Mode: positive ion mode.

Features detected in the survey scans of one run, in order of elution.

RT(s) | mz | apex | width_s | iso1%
950 | 664.673 | 3.1e1 | 8 | -
950 | 114.016 | 1.4e1 | 8 | -
950 | 535.495 | 1.2e1 | 4 | -
950 | 637.303 | 9.1e0 | 6 | -
951 | 537.522 | 2.2e1 | 4 | -
951 | 339.351 | 2.0e1 | 6 | -
951 | 149.023 | 1.1e1 | 10 | -
951 | 671.615 | 1.1e1 | 4 | -
951 | 117.961 | 6.1e0 | 5 | -
951 | 596.608 | 3.4e1 | 5 | -
951 | 549.520 | 2.1e1 | 5 | -
951 | 677.664 | 2.0e1 | 4 | -
952 | 550.531 | 4.1e1 | 18 | -
952 | 567.567 | 3.0e1 | 10 | -
952 | 630.592 | 2.7e1 | 13 | -
952 | 245.883 | 2.2e1 | 5 | -
952 | 633.609 | 1.5e1 | 2 | -
952 | 518.475 | 1.1e1 | 5 | -
952 | 671.615 | 1.1e1 | 4 | -
952 | 526.417 | 9.2e0 | 6 | -
952 | 610.632 | 3.1e1 | 10 | -
952 | 605.590 | 2.4e1 | 5 | -
952 | 158.962 | 1.2e1 | 3 | -
952 | 503.421 | 9.1e0 | 4 | -
952 | 545.433 | 6.1e0 | 4 | -
953 | 572.514 | 1.9e1 | 4 | -
953 | 520.497 | 1.6e1 | 7 | -
953 | 137.969 | 1.1e1 | 6 | -
953 | 500.513 | 1.0e1 | 4 | -
953 | 618.604 | 3.6e1 | 8 | -
953 | 595.603 | 1.7e1 | 3 | -
954 | 604.572 | 3.5e1 | 5 | -
954 | 215.133 | 2.0e1 | 3 | -
954 | 397.289 | 1.1e1 | 4 | -
954 | 582.601 | 3.6e1 | 6 | -
954 | 534.500 | 2.8e1 | 8 | -
954 | 642.587 | 2.4e1 | 7 | -
954 | 715.203 | 2.3e1 | 6 | -
955 | 622.617 | 3.8e1 | 7 | -
955 | 520.487 | 2.8e1 | 6 | -
955 | 927.243 | 2.2e1 | 15 | -
955 | 496.489 | 1.9e1 | 6 | -
955 | 102.127 | 1.9e1 | 8 | -
955 | 494.818 | 1.2e1 | 4 | -
955 | 677.675 | 1.2e1 | 5 | -
955 | 340.353 | 5.1e0 | 2 | -
955 | 591.561 | 2.6e1 | 4 | -
955 | 616.576 | 2.6e1 | 5 | -
955 | 586.528 | 2.0e1 | 9 | -
955 | 138.982 | 1.6e1 | 5 | -
955 | 157.087 | 1.6e1 | 9 | -
955 | 692.706 | 1.4e1 | 7 | -
955 | 452.402 | 9.6e0 | 3 | -
956 | 579.562 | 2.8e1 | 11 | -
956 | 110.022 | 2.8e1 | 9 | -
956 | 146.978 | 2.8e1 | 7 | -
956 | 512.522 | 2.6e1 | 13 | -
956 | 690.689 | 1.8e1 | 8 | -
956 | 609.617 | 1.8e1 | 11 | -
956 | 665.663 | 1.3e1 | 3 | -
956 | 492.447 | 1.1e1 | 5 | -
956 | 513.512 | 7.1e0 | 5 | -
956 | 594.597 | 4.2e1 | 4 | -
956 | 604.579 | 3.6e1 | 7 | -
956 | 526.536 | 2.7e1 | 7 | -
957 | 618.592 | 3.7e1 | 10 | -
957 | 620.613 | 3.6e1 | 13 | -
957 | 619.597 | 2.5e1 | 6 | -
957 | 245.887 | 2.2e1 | 8 | -
957 | 660.633 | 2.0e1 | 3 | -
957 | 115.966 | 1.6e1 | 4 | -
957 | 671.628 | 9.1e0 | 4 | -
957 | 543.475 | 8.1e0 | 4 | -
957 | 634.624 | 3.9e1 | 15 | -
957 | 548.514 | 3.4e1 | 6 | -
957 | 146.983 | 3.4e1 | 5 | -
957 | 546.490 | 2.2e1 | 4 | -
957 | 644.608 | 2.1e1 | 7 | -
958 | 538.535 | 3.8e1 | 10 | -
958 | 562.527 | 3.4e1 | 7 | -
958 | 102.131 | 2.5e1 | 7 | -
958 | 523.494 | 2.3e1 | 4 | -
958 | 466.423 | 1.5e1 | 9 | -
958 | 170.099 | 1.1e1 | 4 | -
958 | 581.585 | 3.0e1 | 8 | -
958 | 610.624 | 3.0e1 | 4 | -
958 | 186.979 | 2.6e1 | 5 | -
958 | 182.189 | 2.6e1 | 4 | -
958 | 517.457 | 1.1e1 | 6 | -
958 | 101.962 | 7.1e0 | 6 | -
959 | 621.618 | 1.9e1 | 5 | -
959 | 642.598 | 1.8e1 | 5 | -
959 | 436.330 | 4.1e0 | 5 | -
959 | 223.988 | 3.7e1 | 6 | -
959 | 576.548 | 3.7e1 | 10 | -
959 | 634.634 | 3.3e1 | 4 | -
959 | 638.647 | 3.1e1 | 5 | -
959 | 683.635 | 1.1e1 | 5 | -
959 | 105.959 | 8.1e0 | 7 | -
960 | 608.612 | 4.2e1 | 14 | -
